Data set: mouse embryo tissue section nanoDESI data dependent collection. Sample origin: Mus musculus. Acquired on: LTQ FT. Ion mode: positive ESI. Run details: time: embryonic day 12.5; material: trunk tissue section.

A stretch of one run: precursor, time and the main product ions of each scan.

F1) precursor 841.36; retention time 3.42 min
peaks = {556.4678: 69, 657.5907: 41, 723.6135: 49, 728.5513: 45, 756.5857: 120, 757.6625: 33, 771.7931: 56, 772.5254: 461, 773.6207: 92, 780.5686: 163, 781.5143: 360, 782.5417: 999, 783.6079: 376, 790.6482: 33, 797.5406: 60, 798.6250: 31}

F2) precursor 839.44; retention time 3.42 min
peaks = {443.4301: 44, 465.1433: 32, 489.3589: 56, 491.3698: 122, 508.2645: 91, 513.3680: 46, 554.3306: 118, 555.5610: 56, 556.3616: 280, 557.5058: 30, 582.4672: 39, 584.3546: 65, 654.7054: 106, 655.6946: 140, 656.4976: 41, 726.5987: 39, 728.4896: 31, 751.4596: 59, 754.5402: 101, 755.6974: 32, 770.4884: 395, 771.5392: 100, 778.5071: 999, 779.5341: 870, 780.5265: 713, 781.7281: 323, 782.5955: 358, 795.4825: 231, 796.4725: 100, 797.5475: 186}

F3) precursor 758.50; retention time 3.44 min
peaks = {552.5900: 37, 574.5137: 153, 575.5848: 38, 698.3745: 999, 699.4337: 224}

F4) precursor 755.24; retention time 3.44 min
peaks = {571.4559: 283, 572.4657: 99, 695.4091: 999, 696.4992: 350}

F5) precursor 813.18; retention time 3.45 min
peaks = {463.3164: 131, 464.3776: 36, 485.3774: 36, 508.3908: 60, 528.3895: 225, 529.3209: 76, 627.7676: 49, 628.5665: 190, 629.5493: 144, 630.6454: 39, 744.5861: 48, 751.7852: 136, 752.6013: 999, 753.5205: 652, 754.5048: 320, 755.5776: 60, 768.4950: 39, 769.4950: 209, 770.5812: 68}

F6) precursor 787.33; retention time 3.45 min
peaks = {325.2635: 32, 367.2343: 41, 439.3917: 183, 440.6826: 36, 441.3384: 85, 443.1761: 43, 461.4875: 34, 463.5028: 42, 465.3731: 36, 480.2594: 43, 481.2787: 76, 482.3557: 34, 484.5190: 37, 502.1882: 46, 504.4245: 166, 506.3612: 303, 509.2156: 34, 528.0983: 33, 529.3982: 63, 530.3781: 251, 532.3529: 40, 545.9073: 31, 602.6564: 34, 603.5141: 87, 641.6096: 69, 645.6238: 42, 703.9120: 52, 726.3524: 110, 727.4622: 969, 728.4319: 195, 729.3689: 42, 743.5046: 999, 744.5919: 118, 745.6711: 151, 747.9154: 43, 768.5437: 51}

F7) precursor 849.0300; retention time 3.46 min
peaks = {664.5718: 30, 665.4272: 116, 666.5109: 61, 772.4943: 42, 773.5403: 67, 780.4633: 174, 781.6144: 39, 787.6124: 52, 788.7510: 541, 789.5331: 999, 790.4823: 555}

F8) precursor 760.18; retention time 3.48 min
peaks = {574.4625: 35, 575.5048: 152, 576.4718: 75, 635.5679: 30, 698.5515: 170, 699.4767: 999, 700.4127: 518}

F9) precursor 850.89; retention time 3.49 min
peaks = {568.3108: 47, 666.4821: 45, 667.4799: 34, 763.5586: 117, 764.6722: 44, 781.7820: 137, 782.6074: 999, 783.6647: 52, 789.7944: 111, 790.5048: 600, 791.4788: 368, 792.4774: 175, 807.5950: 31}

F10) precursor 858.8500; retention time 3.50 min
peaks = {572.4036: 32, 674.4929: 92, 675.5386: 245, 676.6458: 96, 770.6112: 88, 771.6971: 67, 772.6683: 44, 773.6006: 56, 782.5668: 177, 783.5835: 284, 784.5497: 136, 785.5890: 56, 789.5256: 35, 790.5594: 74, 797.7953: 113, 798.5503: 676, 799.5187: 999, 800.5205: 450, 801.5571: 68, 814.4731: 32, 815.4857: 31}

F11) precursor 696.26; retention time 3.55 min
peaks = {493.0980: 31, 549.4976: 94, 550.5876: 31, 551.5536: 84, 570.5780: 205, 571.5313: 999, 572.5875: 72, 573.4584: 265, 626.8549: 39, 636.2441: 32, 650.7186: 36}

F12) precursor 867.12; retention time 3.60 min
peaks = {403.3956: 38, 463.3269: 88, 508.3358: 46, 509.4120: 78, 517.3928: 141, 518.3734: 47, 538.4215: 66, 539.4045: 54, 581.4150: 60, 582.4033: 333, 583.4349: 161, 584.3260: 225, 585.4605: 84, 682.6273: 155, 683.6066: 153, 725.6200: 57, 749.2633: 41, 753.5248: 64, 754.5239: 483, 755.5908: 53, 768.4625: 46, 778.9459: 119, 779.5948: 409, 780.5327: 133, 782.6316: 85, 797.5197: 169, 798.4971: 241, 805.7137: 222, 806.6403: 997, 807.5388: 999, 808.5596: 998, 809.5426: 41, 822.7316: 99, 823.5448: 282, 824.5634: 153, 825.5629: 51}

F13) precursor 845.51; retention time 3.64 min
peaks = {540.3427: 92, 560.3971: 280, 561.3798: 60, 562.2092: 92, 588.3574: 62, 661.5011: 97, 662.5402: 55, 663.5188: 62, 703.5754: 34, 757.4818: 164, 758.4258: 83, 759.4825: 49, 770.3007: 56, 784.6821: 185, 785.4989: 999, 786.4677: 507, 787.4824: 505, 788.7427: 34, 801.4969: 147, 802.5706: 55, 803.4896: 51}

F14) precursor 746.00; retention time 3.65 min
peaks = {386.1145: 34, 461.4247: 59, 463.4332: 106, 560.8795: 32, 605.5696: 75, 621.4523: 542, 622.4872: 150, 623.5289: 32, 647.7540: 59, 685.3781: 999, 686.4231: 623, 687.3712: 185, 701.4926: 39, 703.5039: 603}

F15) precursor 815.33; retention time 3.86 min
peaks = {463.3842: 37, 464.3309: 50, 465.3420: 69, 508.3968: 34, 509.3860: 44, 528.3604: 64, 529.3695: 127, 530.3563: 107, 631.5507: 75, 673.5332: 154, 674.6572: 54, 754.4845: 245, 755.4974: 719, 756.5424: 999, 757.6185: 164, 770.5117: 85, 771.5181: 413, 772.4823: 148}

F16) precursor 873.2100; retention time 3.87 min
peaks = {588.1997: 121, 688.5493: 33, 689.4412: 84, 725.6152: 122, 756.6178: 46, 784.7623: 57, 785.5404: 489, 786.5548: 140, 796.7566: 34, 797.9730: 77, 798.6270: 103, 803.7172: 73, 804.5856: 249, 811.4899: 132, 812.4967: 393, 813.4717: 999, 814.5111: 177, 829.5847: 35}

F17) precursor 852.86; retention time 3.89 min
peaks = {524.3680: 82, 568.2620: 240, 569.3079: 80, 570.4073: 32, 668.6286: 80, 669.6642: 128, 754.5262: 40, 764.4353: 53, 765.4462: 36, 783.0320: 142, 783.6595: 953, 784.5842: 109, 792.4144: 999, 793.4471: 599, 794.5680: 53, 808.5841: 44, 809.4954: 111, 810.4611: 33}

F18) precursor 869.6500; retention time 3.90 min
peaks = {584.2738: 159, 585.3364: 41, 586.4752: 65, 685.4843: 45, 686.5363: 37, 687.5065: 58, 756.5753: 999, 757.5612: 526, 758.6123: 54, 772.5996: 70, 781.4714: 53, 782.4923: 50, 783.5413: 139, 784.6246: 93, 800.5096: 358, 801.4755: 122, 808.5149: 154, 809.4617: 475, 810.5248: 671, 811.4840: 451, 812.6129: 178, 825.4615: 62, 826.3973: 32}

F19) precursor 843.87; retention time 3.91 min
peaks = {343.2005: 58, 349.2558: 51, 381.2637: 72, 473.1506: 51, 495.5771: 42, 522.4072: 101, 523.0242: 62, 560.4436: 123, 588.3743: 40, 589.1783: 40, 652.2705: 53, 659.6373: 54, 661.5481: 278, 687.3440: 58, 699.7302: 76, 725.1227: 55, 755.6859: 52, 757.8152: 155, 758.6067: 47, 769.5710: 59, 773.4131: 42, 774.5035: 78, 783.4045: 999, 784.3939: 584, 785.0233: 100, 785.6277: 948, 797.5724: 53, 798.6805: 31, 799.5448: 109, 800.5020: 45}

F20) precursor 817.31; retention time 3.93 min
peaks = {355.3670: 99, 373.3956: 95, 381.1678: 70, 437.4248: 82, 441.2219: 124, 443.4040: 69, 447.3806: 283, 463.1992: 106, 465.3372: 601, 466.3600: 351, 509.1788: 148, 511.4080: 108, 512.3314: 201, 531.2482: 111, 531.9431: 88, 534.3979: 271, 536.3717: 184, 537.6818: 81, 559.7935: 211, 560.4137: 999, 561.6345: 77, 562.4428: 95, 608.3243: 70, 671.5383: 171, 693.5415: 76, 748.6508: 116, 756.5156: 112, 757.4789: 979, 758.5436: 230, 759.8240: 91, 773.0643: 281, 773.6664: 918, 774.4366: 138, 775.5575: 559, 798.6689: 128, 800.2662: 78}

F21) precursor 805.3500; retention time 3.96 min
peaks = {520.3066: 83, 522.3217: 350, 523.3039: 31, 524.3057: 52, 620.5895: 39, 621.5597: 337, 622.5092: 97, 743.6923: 31, 744.6742: 307, 745.4802: 999, 746.4291: 274, 760.5790: 61, 761.5439: 140}

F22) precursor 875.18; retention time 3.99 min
peaks = {589.2385: 34, 690.4445: 47, 691.4595: 115, 726.5302: 52, 727.7900: 30, 728.5397: 71, 756.6904: 66, 762.5475: 41, 786.5647: 161, 787.5750: 127, 788.6398: 50, 798.5668: 82, 799.5001: 108, 800.6072: 77, 805.5978: 206, 806.6244: 205, 814.4479: 803, 815.5029: 999, 816.5038: 296}

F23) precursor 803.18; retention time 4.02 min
peaks = {414.3033: 51, 479.4224: 32, 492.7411: 31, 496.3333: 31, 520.2684: 196, 521.4167: 55, 522.4282: 485, 545.3022: 54, 546.3710: 76, 619.5287: 208, 620.5734: 286, 661.4576: 73, 662.4590: 66, 678.6479: 43, 679.5938: 65, 726.9034: 31, 728.4625: 68, 729.6185: 56, 742.4343: 390, 743.4689: 999, 744.4485: 956, 745.5111: 72, 758.3715: 102, 759.4594: 260, 760.4854: 396, 761.6749: 145}

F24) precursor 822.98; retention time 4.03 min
peaks = {538.1829: 68, 540.3361: 33, 568.3928: 40, 638.4982: 56, 639.4736: 139, 640.5311: 51, 735.5076: 32, 753.8257: 94, 754.5431: 392, 755.6481: 110, 761.5544: 104, 762.4514: 766, 763.4983: 999, 764.5305: 417, 778.6161: 79, 779.5609: 171, 780.4884: 60, 781.6699: 42}

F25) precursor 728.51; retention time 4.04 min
peaks = {523.6213: 48, 544.6996: 47, 545.4655: 257, 667.4910: 33, 668.7291: 533, 669.5179: 999}

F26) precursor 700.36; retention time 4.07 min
peaks = {319.1038: 33, 415.3074: 36, 509.5269: 34, 516.3411: 36, 521.0283: 34, 553.5266: 160, 564.0249: 30, 573.6603: 84, 574.8481: 147, 575.5430: 999, 576.6283: 30, 601.4572: 41, 615.3679: 72, 640.2854: 254, 641.2920: 175, 642.2889: 35, 656.6255: 44, 682.7980: 60}

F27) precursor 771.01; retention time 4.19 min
peaks = {465.2558: 78, 485.2618: 83, 586.5172: 36, 587.4987: 119, 645.5627: 64, 709.8838: 99, 710.7735: 839, 711.4731: 999, 712.5090: 63, 726.4982: 199, 727.4825: 159}

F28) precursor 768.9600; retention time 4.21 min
peaks = {563.5481: 72, 585.5377: 69, 626.6576: 36, 627.6166: 35, 643.3868: 30, 645.5655: 67, 708.5860: 85, 709.5289: 999, 710.5385: 466, 724.6709: 51, 725.5417: 266, 726.5482: 120}

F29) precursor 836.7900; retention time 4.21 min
peaks = {487.2309: 80, 508.4181: 31, 509.3906: 32, 552.2495: 145, 553.3496: 78, 652.5793: 141, 653.5657: 160, 654.7448: 102, 748.4589: 68, 768.0063: 43, 768.7068: 76, 776.0472: 219, 776.6504: 999, 777.5514: 752, 778.5560: 470, 793.4799: 112, 794.6320: 34}

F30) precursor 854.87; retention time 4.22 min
peaks = {523.8879: 33, 524.6523: 43, 525.3589: 52, 526.4238: 31, 568.2712: 77, 569.2842: 155, 570.3019: 231, 571.3195: 70, 572.3218: 129, 573.3605: 30, 599.5168: 32, 670.5862: 144, 671.5616: 279, 672.6704: 88, 725.6204: 38, 741.6677: 55, 742.5712: 73, 756.5073: 168, 757.6178: 66, 766.7117: 62, 767.5642: 218, 768.6107: 60, 770.4161: 54, 780.4966: 71, 785.6166: 377, 786.6180: 156, 793.9910: 237, 794.7708: 999, 795.5624: 911, 796.5037: 416, 797.5953: 40, 809.3152: 33, 810.5623: 83, 811.6086: 129, 812.5800: 47}

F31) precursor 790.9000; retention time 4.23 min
peaks = {303.3156: 32, 327.2402: 34, 439.2079: 39, 441.2444: 266, 442.4452: 196, 443.4568: 85, 444.3251: 78, 461.4016: 32, 463.3999: 101, 464.4366: 65, 465.4547: 128, 484.5659: 41, 486.4243: 30, 504.5494: 39, 505.8676: 221, 506.5271: 328, 507.4749: 379, 508.5534: 91, 509.5200: 65, 532.3236: 31, 534.3367: 55, 608.3928: 45, 648.7532: 62, 649.5558: 332, 650.5889: 719, 665.5309: 37, 667.5961: 94, 668.7161: 57, 730.4207: 65, 731.5719: 286, 732.5876: 291, 746.6471: 307, 747.6658: 964, 748.4958: 999, 749.4877: 90, 773.5032: 30}

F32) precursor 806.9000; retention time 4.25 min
peaks = {522.3820: 150, 523.3578: 53, 524.4608: 53, 621.7639: 49, 622.5745: 226, 623.5443: 340, 624.5250: 113, 665.4951: 33, 719.5947: 52, 746.4242: 999, 747.4697: 991, 748.4998: 314, 762.4359: 52, 763.4888: 151, 764.6002: 67}

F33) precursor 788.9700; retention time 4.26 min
peaks = {327.3115: 34, 439.3872: 70, 441.4967: 247, 442.4768: 39, 461.3515: 34, 463.4365: 75, 504.3726: 121, 506.2965: 417, 507.4409: 83, 508.4627: 35, 603.5211: 43, 604.5292: 74, 605.5001: 114, 646.5158: 101, 647.5668: 295, 648.6539: 42, 663.3513: 59, 664.5511: 34, 665.6714: 60, 727.4434: 116, 728.5033: 930, 729.5101: 999, 730.5366: 76, 744.3989: 286, 745.4493: 823, 746.5297: 158}

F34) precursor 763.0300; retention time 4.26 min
peaks = {413.4818: 130, 415.4100: 270, 437.3228: 120, 441.3584: 792, 442.3204: 148, 443.2732: 88, 463.3723: 163, 464.4524: 72, 478.4203: 106, 479.6705: 138, 480.3001: 356, 481.3718: 157, 496.8543: 103, 505.8747: 181, 506.5155: 994, 507.4893: 500, 508.3703: 187, 572.2607: 76, 580.9186: 71, 585.0798: 64, 617.2443: 134, 621.6239: 251, 622.6442: 278, 630.2938: 82, 637.5692: 60, 638.3905: 160, 639.5206: 223, 701.9241: 79, 702.9033: 88, 704.1462: 169, 704.9930: 62, 718.9437: 186, 719.5538: 999, 720.5082: 648, 721.1682: 60, 744.4644: 78}

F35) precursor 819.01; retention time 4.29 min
peaks = {373.2794: 268, 463.3359: 120, 465.2218: 807, 466.4205: 168, 512.2369: 104, 513.3776: 252, 522.4518: 174, 533.2389: 122, 534.4902: 179, 535.4822: 193, 536.3140: 282, 537.4379: 146, 538.2053: 229, 560.3032: 303, 561.3066: 357, 562.1570: 160, 635.6050: 179, 636.5812: 207, 672.3895: 155, 677.4116: 150, 678.5850: 165, 692.0565: 104, 693.7599: 110, 695.6094: 132, 757.8408: 170, 758.6364: 474, 759.5060: 999, 760.4485: 931, 762.0452: 112, 773.5969: 193, 774.5197: 477, 775.4391: 721, 776.4807: 793, 777.5436: 971, 799.4958: 114, 801.4209: 219}

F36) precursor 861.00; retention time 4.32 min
peaks = {676.6346: 133, 677.6130: 218, 678.6627: 66, 772.3248: 30, 773.5623: 60, 774.5970: 40, 775.5432: 31, 782.6611: 59, 783.5525: 249, 784.6174: 233, 785.5575: 223, 786.5765: 116, 791.4186: 40, 792.5725: 78, 799.5535: 305, 800.6395: 811, 801.5546: 999, 802.4943: 358, 803.5427: 41}

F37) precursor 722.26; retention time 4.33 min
peaks = {539.4119: 44, 542.5506: 41, 547.4001: 44, 560.0388: 41, 560.6926: 49, 577.6304: 159, 579.8687: 44, 596.6298: 115, 597.5386: 879, 598.8168: 272, 599.6108: 999, 646.8398: 35, 662.5253: 107, 663.3730: 69, 664.7866: 110, 675.8661: 60, 678.4656: 39, 689.5352: 34, 690.9359: 31, 704.5587: 119, 705.7712: 62}

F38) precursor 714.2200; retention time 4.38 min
peaks = {322.1473: 88, 428.1072: 38, 467.6761: 58, 468.9534: 50, 481.3504: 35, 507.4019: 72, 508.2218: 73, 529.4848: 167, 531.3799: 43, 535.9818: 39, 551.5431: 262, 552.8683: 185, 566.6702: 63, 568.2921: 59, 569.4963: 124, 570.8372: 39, 571.4913: 282, 576.8066: 93, 581.0764: 46, 587.1700: 97, 588.5885: 288, 589.3116: 399, 590.3551: 181, 591.5845: 69, 620.7096: 51, 626.5760: 43, 644.5355: 40, 645.7639: 81, 646.6222: 45, 652.9292: 145, 653.5561: 999, 654.5386: 230, 655.2559: 118, 657.0797: 69, 669.5433: 179, 671.6042: 91}

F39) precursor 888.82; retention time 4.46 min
peaks = {603.3243: 31, 704.6387: 111, 755.5499: 30, 756.7018: 41, 772.4976: 33, 773.5729: 34, 775.6276: 32, 800.3875: 106, 801.4779: 830, 802.3632: 49, 803.5364: 80, 811.6086: 298, 812.9216: 48, 813.5604: 298, 819.4397: 101, 820.6267: 41, 827.6052: 409, 828.5482: 648, 829.5164: 999, 830.6006: 100, 841.5118: 36, 845.6995: 36}

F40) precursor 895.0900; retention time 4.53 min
peaks = {725.5590: 71, 726.6144: 33, 746.5458: 37, 756.6249: 116, 757.5577: 126, 758.6395: 39, 768.6173: 68, 778.4973: 68, 781.8538: 96, 782.5359: 999, 783.5793: 391, 784.5455: 84, 798.5408: 69, 807.4934: 193, 808.5450: 112, 809.5868: 167, 810.5974: 249, 811.6678: 39, 818.5758: 37, 819.8348: 38, 820.6648: 133, 821.6444: 48, 824.8474: 79, 825.5018: 343, 826.5231: 903, 827.6781: 200, 833.7083: 104, 834.5453: 149, 835.5919: 388, 836.5822: 270, 837.6067: 176}
